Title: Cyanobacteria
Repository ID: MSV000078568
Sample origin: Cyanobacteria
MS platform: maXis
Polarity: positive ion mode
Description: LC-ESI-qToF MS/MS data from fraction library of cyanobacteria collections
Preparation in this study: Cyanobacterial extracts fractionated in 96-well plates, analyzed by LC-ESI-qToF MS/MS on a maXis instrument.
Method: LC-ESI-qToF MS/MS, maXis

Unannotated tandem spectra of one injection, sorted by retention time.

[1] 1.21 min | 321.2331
[85.0546,8]
[102.9704,7]
[116.9688,5]
[128.1110,10]
[131.9575,5]
[132.0512,6]
[147.9498,5]
[152.8887,7]
[162.9735,100]
[163.9764,6]
[164.9729,8]
[165.9702,6]
[180.9837,28]
[181.9888,6]
[182.9108,7]
[182.9794,6]
[184.9323,5]
[184.9822,7]
[194.9785,5]
[200.9960,6]
[203.9964,4]
[205.0509,5]
[240.9886,51]
[241.9861,10]
[242.9847,11]
[243.9850,7]
[258.9960,7]
[277.8924,7]

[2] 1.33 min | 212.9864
[97.9961,22]
[98.0797,6]
[99.9889,6]
[101.0004,5]
[106.9997,12]
[107.9936,6]
[116.0045,27]
[117.0008,7]
[125.9931,8]
[134.0365,5]
[134.9763,9]
[136.0555,5]
[136.8412,5]
[137.0010,100]
[138.0014,12]
[146.0068,40]
[147.0075,7]
[150.9529,6]
[151.9252,7]
[162.9277,4]
[168.0685,7]
[176.0062,14]
[179.9670,4]
[184.0236,6]
[187.0298,5]
[190.1398,8]
[193.1234,8]
[196.0270,7]
[209.1515,5]
[211.0959,7]
[211.1463,7]
[212.9849,5]

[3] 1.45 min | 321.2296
[70.1022,4]
[131.0832,6]
[134.9784,5]
[144.9526,4]
[146.0833,5]
[162.9737,100]
[163.9765,6]
[164.9720,19]
[165.9726,5]
[166.9720,6]
[180.9821,22]
[181.0662,5]
[181.9913,5]
[182.9792,10]
[184.9727,4]
[195.0367,5]
[216.0081,7]
[221.1599,5]
[240.9870,61]
[241.9931,15]
[242.9841,14]
[244.9804,5]
[258.9928,5]
[282.0278,7]
[292.9261,5]
[311.1581,8]
[319.2214,10]

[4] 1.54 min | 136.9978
[90.0465,5]
[90.9825,10]
[91.9788,6]
[92.0671,5]
[95.0856,7]
[97.9941,47]
[98.9926,8]
[100.0010,7]
[101.0026,6]
[105.0770,5]
[105.9827,5]
[106.9643,7]
[106.9992,100]
[107.0878,5]
[107.8760,6]
[108.8965,3]
[108.9959,6]
[110.9988,7]
[115.0055,6]
[115.9786,7]
[116.0052,49]
[116.1480,8]
[116.9343,5]
[118.0149,12]
[120.0036,6]
[124.9745,5]
[125.0095,12]
[134.9412,7]

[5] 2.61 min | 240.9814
[73.9186,4]
[106.0769,5]
[107.0939,4]
[115.9635,4]
[119.9250,4]
[125.0256,4]
[133.0293,4]
[133.1097,4]
[135.9813,5]
[141.8283,4]
[143.0634,4]
[150.9506,8]
[152.0677,4]
[152.9672,3]
[152.9869,6]
[155.9227,3]
[159.9668,4]
[161.0965,4]
[162.9732,100]
[163.9766,5]
[164.9693,8]
[165.1070,5]
[180.9861,32]
[181.1224,4]
[182.9751,4]
[188.9837,6]
[193.0599,4]
[195.1672,4]
[201.9788,3]
[202.0721,6]
[221.1124,3]
[225.1852,4]
[225.9444,5]
[239.0367,5]
[239.1290,4]
[239.1536,4]

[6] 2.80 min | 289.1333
[97.0595,6]
[105.0728,8]
[115.9677,6]
[134.0990,6]
[144.1007,6]
[145.0674,6]
[147.1072,8]
[151.0043,6]
[157.0952,6]
[158.9715,6]
[161.1014,7]
[163.1107,6]
[171.0850,7]
[182.0394,7]
[187.1496,8]
[190.1234,6]
[191.1043,7]
[195.0392,6]
[207.1418,6]
[208.0392,7]
[209.1162,100]
[210.0851,7]
[210.1181,10]
[213.0522,6]
[213.1031,6]
[222.0721,6]
[225.0596,7]
[233.1158,8]
[234.1244,6]
[243.2579,6]
[247.0313,7]
[247.1064,7]
[263.1829,8]
[269.1292,15]
[271.2144,6]
[287.1462,16]

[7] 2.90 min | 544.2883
[175.0618,19]
[210.0911,14]
[213.1250,16]
[217.0857,16]
[227.1259,14]
[239.0898,18]
[240.1061,27]
[267.1218,18]
[269.1604,18]
[281.1364,16]
[287.1121,15]
[295.1438,15]
[296.1612,14]
[299.1424,19]
[344.1334,15]
[344.1815,17]
[352.1913,15]
[354.1801,16]
[357.1737,15]
[372.1552,16]
[381.1778,15]
[396.1956,16]
[399.1886,38]
[413.2056,24]
[430.2338,21]
[431.2184,41]
[432.2102,19]
[484.3035,17]
[498.5002,38]
[511.2651,16]
[512.2784,21]
[512.3113,34]
[524.2977,17]
[526.2886,17]
[528.3100,100]
[542.3248,70]

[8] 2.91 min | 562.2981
[135.1148,17]
[150.0498,13]
[152.0456,14]
[191.0566,20]
[201.0691,24]
[231.0796,17]
[254.1095,22]
[267.1198,14]
[268.1256,30]
[292.1942,14]
[293.1713,14]
[295.1519,14]
[297.1544,17]
[307.8529,14]
[308.1253,13]
[313.1610,13]
[318.1155,13]
[351.1761,16]
[391.1871,15]
[397.2116,16]
[413.2085,14]
[431.2110,25]
[442.2313,16]
[456.2408,17]
[473.2469,14]
[487.2681,16]
[514.2822,14]
[526.2939,22]
[528.3069,85]
[529.3123,53]
[530.3053,27]
[543.2999,16]
[544.2994,35]
[545.2941,19]
[560.2957,100]
[560.3293,56]

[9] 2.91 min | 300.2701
[93.0819,28]
[97.0655,26]
[99.0420,29]
[109.1010,27]
[123.0805,28]
[140.1431,100]
[147.1146,25]
[154.8733,27]
[156.0992,29]
[157.1028,32]
[161.0612,27]
[165.0074,25]
[169.1204,26]
[171.1295,34]
[186.0020,27]
[202.0665,36]
[205.1227,37]
[207.1391,31]
[209.1508,44]
[212.0572,26]
[214.1081,30]
[219.1048,39]
[220.0996,27]
[220.1282,30]
[229.0785,28]
[242.0907,30]
[245.0717,27]
[257.1868,29]
[263.0637,26]
[263.7309,28]
[264.7319,30]
[265.1497,26]
[281.1878,39]
[282.1815,27]
[283.1719,33]

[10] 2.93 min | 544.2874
[154.1113,25]
[189.0665,26]
[214.0876,58]
[215.0921,35]
[215.1313,30]
[217.0797,32]
[221.1094,32]
[222.0900,30]
[267.1200,51]
[281.1620,29]
[282.1424,27]
[288.1159,31]
[303.1675,30]
[314.1765,29]
[315.1453,27]
[317.1465,30]
[339.2144,37]
[340.0989,26]
[344.1393,26]
[347.2153,26]
[398.2019,39]
[427.6553,27]
[429.1717,37]
[430.2319,36]
[431.2072,30]
[482.2668,33]
[510.3016,27]
[511.2974,29]
[512.3162,45]
[513.3207,40]
[514.2899,33]
[523.2793,27]
[526.2905,68]
[527.2928,36]
[528.3104,77]
[542.3163,100]

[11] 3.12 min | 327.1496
[111.0783,41]
[119.0830,35]
[125.0923,34]
[129.0155,44]
[133.1119,38]
[146.1048,37]
[151.0581,36]
[161.0509,36]
[171.1319,42]
[181.1196,41]
[187.0870,36]
[190.0822,41]
[195.0947,44]
[198.0960,36]
[205.0903,42]
[209.0509,35]
[211.1077,41]
[211.1292,89]
[242.0551,40]
[247.1265,38]
[249.1546,76]
[251.1272,100]
[258.2281,36]
[265.1398,55]
[267.1201,36]
[269.1569,51]
[271.0965,38]
[271.1653,44]
[278.1573,35]
[283.1649,54]
[291.1598,39]
[291.1962,99]
[295.1028,44]
[309.1984,56]
[311.2103,38]
[325.2059,61]

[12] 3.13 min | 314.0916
[59.0318,41]
[99.0440,53]
[107.0857,43]
[108.0889,52]
[109.1032,46]
[113.0270,41]
[131.0832,49]
[145.1011,57]
[149.0549,77]
[149.0965,52]
[159.1273,50]
[161.1293,41]
[174.1006,75]
[174.1259,87]
[181.1010,79]
[187.1116,41]
[194.1066,41]
[195.1144,41]
[200.0650,42]
[202.1248,100]
[203.1145,41]
[207.0901,41]
[209.0424,44]
[209.1094,62]
[213.1337,50]
[226.1030,46]
[234.0569,46]
[235.1132,59]
[241.1706,56]
[245.1226,42]
[247.1723,46]
[249.1505,42]
[261.1209,50]
[295.1749,59]
[299.1990,68]
[311.2317,48]

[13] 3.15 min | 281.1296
[72.9907,28]
[96.9948,29]
[102.0271,35]
[105.0687,33]
[114.0512,35]
[121.0237,28]
[150.1058,32]
[159.1138,31]
[175.0725,28]
[175.1146,29]
[177.1880,37]
[177.9890,28]
[181.0527,33]
[182.0663,28]
[183.1716,29]
[187.1605,36]
[188.0737,30]
[190.1152,35]
[193.0853,34]
[194.1952,28]
[199.1067,32]
[201.1642,28]
[203.1060,31]
[204.1112,28]
[216.0196,29]
[223.0926,81]
[233.1133,40]
[234.0141,28]
[235.0936,33]
[239.1627,28]
[262.1573,29]
[272.0509,30]
[279.0542,30]
[279.1163,49]
[279.1907,100]
[279.2329,28]

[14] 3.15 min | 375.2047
[105.0708,59]
[119.0895,65]
[127.1127,73]
[141.9729,52]
[144.0362,50]
[145.0651,49]
[149.0956,55]
[157.1014,62]
[165.1939,56]
[171.1007,49]
[173.0560,51]
[175.1131,57]
[177.0874,58]
[179.1049,64]
[184.1209,56]
[187.1551,63]
[205.0839,68]
[209.1459,54]
[219.0984,71]
[223.1411,54]
[244.1217,95]
[252.1277,56]
[253.0924,60]
[259.1344,81]
[271.2211,56]
[279.9459,52]
[289.1031,57]
[297.1371,57]
[313.1039,51]
[315.1513,51]
[323.1934,55]
[343.1972,53]
[345.1969,100]
[357.2031,100]
[359.2247,58]
[373.1488,63]

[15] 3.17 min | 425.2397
[111.0783,13]
[147.0782,15]
[147.1168,13]
[161.0981,22]
[163.1158,13]
[165.0916,14]
[189.1258,14]
[219.1046,16]
[223.1303,13]
[231.1077,15]
[234.1224,17]
[249.0827,14]
[249.1483,17]
[263.0979,23]
[267.0858,22]
[284.0563,14]
[293.1728,100]
[313.0808,17]
[315.1300,16]
[323.1889,17]
[327.0292,13]
[335.1804,13]
[345.1676,13]
[349.1998,16]
[354.6864,14]
[366.1602,14]
[379.2061,17]
[397.6793,15]
[404.1745,14]
[407.2354,24]
[408.2486,21]
[410.2022,21]
[422.2293,22]
[423.1472,14]
[423.1766,21]
[423.2233,28]

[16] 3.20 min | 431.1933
[125.0633,66]
[128.0778,61]
[135.1124,80]
[137.0998,64]
[161.1317,66]
[162.0576,67]
[181.1196,78]
[188.1419,58]
[195.1393,64]
[204.1083,58]
[231.0979,59]
[253.1443,59]
[261.1432,66]
[263.0861,66]
[263.1667,58]
[276.1099,61]
[291.0520,59]
[291.1606,63]
[293.1505,60]
[303.1048,72]
[331.2390,72]
[343.6570,59]
[349.1277,69]
[351.6906,65]
[357.2095,80]
[365.1671,66]
[366.2441,59]
[371.1772,84]
[373.2360,81]
[384.1367,70]
[385.2087,61]
[392.0718,61]
[392.7104,60]
[399.1491,82]
[429.1795,88]
[429.2564,100]

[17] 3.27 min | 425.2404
[121.1003,8]
[140.0445,9]
[149.0565,10]
[154.0580,13]
[179.0699,11]
[193.0822,13]
[208.1379,8]
[219.1380,8]
[237.1499,25]
[238.1536,13]
[247.1310,19]
[253.1333,9]
[263.0570,9]
[267.1551,9]
[269.1080,9]
[276.1719,22]
[277.1763,8]
[278.1858,8]
[289.1797,8]
[292.1599,8]
[293.1758,30]
[294.1734,9]
[319.1904,9]
[320.1968,21]
[323.1873,14]
[337.1553,8]
[338.2080,28]
[345.1584,9]
[379.2101,100]
[380.2116,28]
[381.2151,10]
[383.2035,8]
[407.2384,33]
[408.2384,11]
[422.2271,10]
[423.2343,31]

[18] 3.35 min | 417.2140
[98.9747,33]
[121.0303,40]
[126.0401,41]
[127.0812,32]
[133.1028,38]
[137.0393,33]
[143.0849,35]
[150.0537,35]
[151.1145,31]
[151.1512,32]
[164.1087,31]
[217.1150,33]
[229.1204,38]
[239.1167,40]
[245.1178,42]
[247.0847,32]
[251.2059,40]
[255.1055,50]
[267.8658,41]
[268.9384,31]
[281.1861,34]
[291.2016,35]
[303.1154,31]
[316.1026,33]
[327.1812,37]
[332.1925,31]
[342.1170,31]
[343.2179,50]
[343.3770,32]
[358.2169,65]
[359.2161,100]
[362.2147,32]
[400.2237,33]
[402.2434,54]
[406.7114,35]
[415.2071,35]

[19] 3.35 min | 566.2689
[70.0273,37]
[107.0898,32]
[131.0877,32]
[135.1171,32]
[155.1062,32]
[165.0892,31]
[173.0273,30]
[188.0882,37]
[192.0630,33]
[207.1162,30]
[224.1382,32]
[227.0766,34]
[227.1126,30]
[241.0717,33]
[271.1932,36]
[291.1473,34]
[319.1606,34]
[322.1600,30]
[331.6813,34]
[351.1257,35]
[351.1761,33]
[357.1985,30]
[376.1646,31]
[406.0615,31]
[422.2021,30]
[431.2642,32]
[450.2017,40]
[451.2037,63]
[474.2248,44]
[475.2078,40]
[484.2830,34]
[488.2133,40]
[534.2581,100]
[535.2601,88]
[563.2739,68]
[564.3864,67]

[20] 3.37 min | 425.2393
[92.0613,8]
[117.0678,8]
[122.1056,8]
[175.0859,8]
[182.1606,8]
[227.0618,8]
[237.1423,12]
[247.1756,10]
[251.1191,9]
[253.1423,8]
[262.1522,13]
[265.1445,22]
[268.1494,9]
[274.1100,8]
[278.1212,9]
[285.1413,8]
[293.1720,12]
[299.0789,8]
[309.1629,21]
[316.1712,11]
[323.2082,8]
[345.1145,8]
[345.1679,20]
[346.0821,8]
[347.1856,13]
[365.1326,8]
[365.1919,15]
[377.1901,11]
[379.2098,21]
[405.2189,10]
[407.2165,8]
[407.2424,17]
[408.1740,8]
[408.2270,10]
[423.2347,88]
[423.2739,100]

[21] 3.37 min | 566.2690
[197.1044,13]
[200.0350,10]
[215.1550,9]
[223.1117,10]
[226.9509,10]
[237.1576,11]
[257.7171,10]
[283.1453,9]
[304.1491,10]
[326.1846,9]
[330.1719,17]
[341.2212,12]
[345.1324,13]
[376.1583,16]
[390.1754,13]
[399.1975,10]
[401.2001,10]
[407.1979,12]
[409.1959,10]
[420.1945,9]
[431.2026,9]
[436.1752,23]
[436.2224,14]
[450.2088,10]
[451.2153,13]
[452.2150,13]
[474.2349,14]
[478.2261,14]
[516.2471,10]
[532.2775,9]
[534.2601,100]
[535.2556,22]
[536.2657,15]
[563.2886,10]
[564.2540,11]
[564.2972,12]

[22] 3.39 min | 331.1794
[48.0101,8]
[121.1005,11]
[125.0647,8]
[137.0580,9]
[143.1409,14]
[149.0585,10]
[149.0919,11]
[155.0896,8]
[163.1101,10]
[168.0816,10]
[181.1225,11]
[183.1024,8]
[184.0104,9]
[192.0935,8]
[195.1001,8]
[197.1323,9]
[199.1324,8]
[207.1335,13]
[210.1287,8]
[213.8782,9]
[221.1174,13]
[224.0847,8]
[249.1506,10]
[251.1230,12]
[253.0980,8]
[255.0975,13]
[255.1539,13]
[261.1339,10]
[267.2181,11]
[269.1540,9]
[275.1268,9]
[285.1260,10]
[313.1798,16]
[329.0757,10]
[329.1343,11]
[329.1738,100]

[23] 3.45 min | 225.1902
[74.0539,48]
[85.9470,60]
[97.9695,71]
[105.0729,67]
[107.0692,57]
[109.1040,47]
[117.0677,63]
[121.1070,71]
[130.0712,49]
[134.9807,60]
[135.1171,49]
[137.1046,100]
[139.0328,55]
[139.0783,48]
[140.0446,51]
[140.0674,98]
[140.9646,70]
[140.9812,55]
[143.1172,58]
[145.1011,57]
[147.0591,65]
[161.1268,61]
[164.0960,61]
[169.0853,51]
[177.1250,63]
[179.0074,51]
[181.1224,53]
[183.0129,60]
[186.0868,57]
[186.9592,53]
[187.1484,51]
[195.0993,88]
[204.0885,72]
[205.0492,61]
[222.1050,51]
[223.1354,58]

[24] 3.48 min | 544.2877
[163.0852,11]
[187.1184,11]
[205.1322,16]
[215.1534,11]
[227.1192,19]
[227.1602,10]
[230.1715,14]
[239.1166,10]
[242.1367,12]
[243.1475,10]
[247.1393,10]
[249.1596,14]
[257.1639,18]
[258.1734,18]
[260.1467,10]
[265.1315,11]
[267.1407,14]
[271.1821,32]
[281.1222,14]
[281.1924,10]
[285.1941,10]
[331.1951,11]
[339.2420,16]
[340.2430,11]
[355.2372,19]
[373.2471,100]
[401.2453,12]
[415.2574,21]
[416.2568,10]
[465.2687,10]
[482.2971,11]
[499.2776,15]
[500.2939,10]
[510.2926,10]
[516.3071,16]
[517.3015,16]

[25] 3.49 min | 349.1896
[133.0636,18]
[146.0686,23]
[157.0976,19]
[160.0674,14]
[161.0938,17]
[166.0985,25]
[175.1081,15]
[191.1045,27]
[203.1029,16]
[207.0993,37]
[230.1274,17]
[245.2546,14]
[247.1283,18]
[248.1357,18]
[255.0876,14]
[260.1359,69]
[261.1369,24]
[262.1532,48]
[263.0117,15]
[270.1273,14]
[273.1489,22]
[273.1843,28]
[287.1191,15]
[287.1622,17]
[289.1802,23]
[291.1932,16]
[299.1884,18]
[301.1385,39]
[303.1566,51]
[304.1576,30]
[305.1710,21]
[315.1891,17]
[331.1827,22]
[332.1884,27]
[347.1819,100]
[347.2234,20]

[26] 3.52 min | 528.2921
[237.1354,16]
[238.1352,16]
[240.1207,15]
[252.1534,14]
[265.1682,44]
[266.1707,20]
[281.1291,13]
[292.1782,20]
[294.1941,15]
[322.2015,13]
[332.1632,12]
[334.1858,22]
[335.1996,15]
[342.1814,15]
[350.1957,13]
[351.2049,14]
[355.2357,18]
[366.2187,16]
[369.2580,15]
[394.2091,21]
[396.2264,14]
[397.2416,16]
[398.2471,13]
[408.2276,37]
[446.2870,12]
[448.3073,13]
[450.2737,20]
[470.2617,18]
[476.2869,26]
[482.2996,52]
[483.3059,25]
[484.3082,14]
[500.3119,34]
[510.2950,100]
[511.2997,29]
[526.2166,16]

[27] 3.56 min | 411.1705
[115.0350,8]
[115.0738,7]
[187.1126,7]
[194.1429,8]
[197.0577,7]
[245.1057,8]
[253.1540,7]
[271.1855,7]
[279.0846,7]
[284.1173,7]
[297.1819,9]
[315.1952,9]
[316.1490,7]
[323.1812,8]
[330.6568,7]
[331.1880,46]
[332.1894,20]
[333.1565,13]
[333.1998,19]
[334.1508,8]
[334.2095,11]
[336.1487,7]
[337.2136,7]
[345.1680,11]
[347.1566,7]
[363.1781,17]
[364.1736,13]
[372.7326,8]
[375.1070,7]
[379.2138,17]
[391.2505,7]
[395.2261,8]
[408.2455,23]
[409.1709,26]
[409.2184,37]
[409.2564,100]

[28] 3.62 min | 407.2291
[105.0728,23]
[111.0783,24]
[113.0565,23]
[121.1025,27]
[122.0307,26]
[126.1004,28]
[133.0706,25]
[155.1061,22]
[165.0916,22]
[167.0612,23]
[197.1273,23]
[205.1201,21]
[207.1052,22]
[211.0468,25]
[222.0988,21]
[223.1417,28]
[249.1848,26]
[253.1652,22]
[271.1620,28]
[273.1870,31]
[279.0693,22]
[280.1923,26]
[284.1570,22]
[291.1982,31]
[292.1198,26]
[292.2027,30]
[310.1825,24]
[322.1826,24]
[331.1880,56]
[337.1655,22]
[359.7190,22]
[371.1826,32]
[374.1163,24]
[390.2328,27]
[404.2176,43]
[405.2218,100]

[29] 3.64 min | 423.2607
[81.8837,8]
[179.1015,10]
[189.1315,10]
[225.1379,13]
[227.1649,9]
[237.1483,17]
[249.1479,10]
[263.1591,10]
[265.1681,8]
[278.1500,20]
[280.1634,11]
[287.0967,8]
[291.1574,8]
[293.1607,12]
[295.1796,8]
[307.1819,45]
[308.1832,13]
[310.1664,10]
[319.1934,10]
[322.2054,63]
[323.2076,14]
[337.1966,11]
[347.1538,21]
[349.2602,11]
[363.1887,9]
[365.1568,11]
[375.2452,10]
[377.1927,25]
[377.2588,47]
[378.1930,8]
[378.2682,14]
[392.2473,8]
[395.2853,9]
[405.2388,12]
[407.2413,8]
[421.2573,100]

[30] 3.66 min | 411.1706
[135.0846,17]
[137.0605,17]
[145.0723,19]
[145.0939,16]
[174.0996,18]
[195.0945,27]
[203.1088,17]
[211.0572,20]
[215.1069,17]
[221.1538,19]
[229.0708,17]
[229.1564,17]
[237.1481,18]
[240.1239,22]
[248.0459,19]
[251.0915,18]
[255.1990,16]
[262.1960,17]
[263.1733,24]
[270.0458,17]
[270.1635,17]
[274.1558,19]
[275.1881,21]
[277.1692,18]
[313.1314,19]
[325.1319,18]
[325.9218,19]
[331.1902,100]
[332.1488,19]
[332.1861,41]
[333.1643,23]
[333.2024,39]
[353.1628,19]
[365.1482,19]
[409.2051,17]
[409.2562,95]

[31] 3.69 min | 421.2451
[169.1331,44]
[171.0992,50]
[189.1140,41]
[193.1178,38]
[203.1046,53]
[207.0965,35]
[211.1340,50]
[212.1265,59]
[229.0727,47]
[251.1174,43]
[275.1252,62]
[277.1226,34]
[279.1539,48]
[283.0945,37]
[293.1641,34]
[299.1990,98]
[300.9984,38]
[305.1337,41]
[305.1722,53]
[307.1774,70]
[317.1372,50]
[322.2052,40]
[323.2017,45]
[337.1986,100]
[341.2113,39]
[342.2203,49]
[357.2057,41]
[359.2113,44]
[365.1684,41]
[375.1625,43]
[378.1936,47]
[387.2163,36]
[394.2736,44]
[398.1795,35]
[402.2403,34]
[419.2332,52]

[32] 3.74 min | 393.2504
[94.0867,12]
[126.8389,12]
[135.1169,14]
[144.0887,18]
[149.0236,16]
[151.0361,15]
[158.9690,13]
[162.9811,13]
[163.0725,14]
[163.1096,21]
[170.0998,12]
[173.1318,13]
[177.0211,13]
[185.0915,12]
[189.0930,12]
[194.1341,14]
[195.1130,12]
[202.1200,12]
[215.0611,12]
[217.1060,13]
[217.1542,18]
[221.1493,12]
[261.1476,29]
[267.1721,13]
[276.1660,12]
[278.1286,17]
[295.1696,16]
[315.1617,12]
[315.2006,14]
[317.1716,14]
[351.1831,15]
[368.1826,12]
[371.1696,13]
[374.1777,12]
[391.2072,86]
[391.2453,100]

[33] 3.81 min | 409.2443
[105.0686,18]
[120.0208,19]
[140.9904,21]
[147.1168,22]
[152.1264,23]
[161.0967,23]
[178.0738,21]
[179.1057,22]
[179.1563,19]
[188.1582,22]
[195.0641,19]
[219.1024,19]
[219.1236,21]
[237.0192,21]
[249.1093,28]
[252.1338,21]
[257.1067,22]
[263.1628,48]
[263.2021,19]
[277.2153,19]
[279.0884,18]
[289.2180,34]
[295.2360,29]
[307.1904,30]
[311.1259,20]
[311.1813,27]
[315.1557,24]
[317.1078,21]
[322.2068,22]
[327.1508,22]
[333.1963,36]
[358.1880,18]
[367.2119,18]
[388.3684,20]
[390.2650,21]
[407.2368,100]

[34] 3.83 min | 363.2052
[110.9818,29]
[124.9988,23]
[140.9886,26]
[147.0800,23]
[151.0312,22]
[153.0410,23]
[155.0986,29]
[175.0804,25]
[184.8940,23]
[191.1401,40]
[201.9447,35]
[207.1303,24]
[208.1024,22]
[215.1050,24]
[222.9895,25]
[224.1321,23]
[224.2483,31]
[227.0734,23]
[228.1152,24]
[229.0931,24]
[235.1312,22]
[239.1781,29]
[242.8422,23]
[251.1332,29]
[259.1263,24]
[271.1694,44]
[276.0437,26]
[287.1607,47]
[291.2320,25]
[315.1654,27]
[317.1386,29]
[331.2752,28]
[344.1922,23]
[346.2777,37]
[361.1977,100]
[361.2319,89]

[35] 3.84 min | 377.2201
[131.0831,15]
[144.0863,16]
[147.0903,16]
[147.1169,27]
[149.0956,25]
[149.1345,17]
[151.0366,35]
[160.0725,17]
[167.0355,17]
[191.0681,87]
[192.0726,33]
[195.1001,100]
[196.0999,23]
[196.1246,16]
[200.1191,15]
[203.1087,15]
[203.1513,17]
[205.1189,18]
[207.1000,15]
[215.2480,20]
[219.1046,15]
[231.1289,15]
[267.1527,17]
[271.1678,34]
[281.1868,18]
[287.1944,15]
[297.1794,18]
[297.2056,17]
[299.1998,34]
[315.1940,28]
[317.2109,22]
[319.2336,16]
[349.2419,16]
[359.2421,15]
[361.2265,21]
[375.2169,71]

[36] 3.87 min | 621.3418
[47.0674,2]
[121.0728,2]
[137.0199,2]
[159.0037,7]
[178.0791,2]
[180.0741,2]
[199.0957,2]
[221.1161,2]
[223.1057,2]
[229.1085,2]
[235.1287,9]
[236.1348,3]
[239.1382,2]
[251.1020,3]
[255.1039,2]
[259.1739,2]
[270.1278,2]
[271.1618,8]
[283.1421,5]
[285.1446,3]
[293.2153,3]
[295.1215,2]
[301.1352,2]
[311.1851,6]
[315.1564,7]
[330.1921,4]
[331.1922,4]
[332.1903,3]
[333.1661,34]
[333.2035,100]
[334.1679,7]
[334.2076,19]
[337.2382,2]
[367.1867,3]
[481.2574,2]
[618.3577,2]

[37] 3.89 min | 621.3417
[115.0116,2]
[143.1409,1]
[159.0045,2]
[210.1196,1]
[235.1297,8]
[239.1348,2]
[269.1034,3]
[271.1673,1]
[281.1518,2]
[283.1308,2]
[293.2116,2]
[299.1523,1]
[308.1981,1]
[311.1818,6]
[312.1798,1]
[313.1578,2]
[315.1526,5]
[321.1534,2]
[329.1774,1]
[330.1938,4]
[330.6973,4]
[331.1611,2]
[331.1910,3]
[332.2033,2]
[333.1646,17]
[333.2037,100]
[334.1668,4]
[334.2065,25]
[335.2092,2]
[336.1409,1]
[337.2369,1]
[347.6824,1]
[349.1644,3]
[367.1987,2]
[373.1740,1]
[618.3693,1]

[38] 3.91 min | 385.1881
[80.9784,29]
[82.0637,31]
[113.0606,31]
[131.0875,30]
[134.9747,38]
[135.0806,35]
[137.0173,49]
[140.9886,73]
[142.0747,30]
[143.1465,40]
[153.0685,42]
[153.0896,32]
[169.0941,31]
[173.1108,30]
[174.0521,34]
[205.1614,31]
[227.0672,36]
[242.0611,39]
[243.1770,30]
[251.1572,32]
[255.1887,40]
[271.1669,32]
[283.1679,35]
[289.1743,31]
[291.1331,31]
[291.1928,35]
[293.1162,30]
[300.1080,30]
[305.1707,52]
[307.1686,30]
[311.1826,100]
[327.1873,32]
[337.0738,37]
[359.1715,35]
[369.2089,50]
[382.2082,32]

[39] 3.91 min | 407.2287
[97.9949,26]
[143.0016,28]
[150.0666,32]
[150.9479,28]
[171.1217,29]
[187.0568,28]
[189.1257,25]
[207.1028,49]
[218.9998,41]
[225.0923,29]
[237.1464,29]
[245.1641,29]
[249.1414,71]
[264.1715,28]
[269.1109,31]
[273.1612,26]
[276.1327,28]
[277.1169,31]
[291.1639,26]
[293.2150,25]
[295.1264,27]
[296.1769,29]
[302.1282,25]
[313.1780,39]
[313.2601,26]
[317.1998,28]
[320.2006,26]
[329.2048,42]
[329.2423,29]
[331.1922,59]
[350.2921,29]
[361.2001,27]
[363.2133,42]
[374.1621,31]
[388.2505,26]
[405.2224,100]

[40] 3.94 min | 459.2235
[48.9217,67]
[105.0769,58]
[109.1050,78]
[118.0840,64]
[161.0989,58]
[177.0900,61]
[185.0104,59]
[194.9253,67]
[199.1883,95]
[205.1217,61]
[206.0605,72]
[227.0674,70]
[232.1443,63]
[233.1117,67]
[249.1503,67]
[263.0925,63]
[265.1495,63]
[277.1437,61]
[292.1905,62]
[307.1303,75]
[323.0539,92]
[325.1282,61]
[328.1711,79]
[332.2039,61]
[333.2123,62]
[337.2422,64]
[339.0867,68]
[339.1930,100]
[342.2198,84]
[345.1455,64]
[364.1904,70]
[386.2537,72]
[417.2171,78]
[429.3402,66]
[438.3600,67]
[445.2512,67]
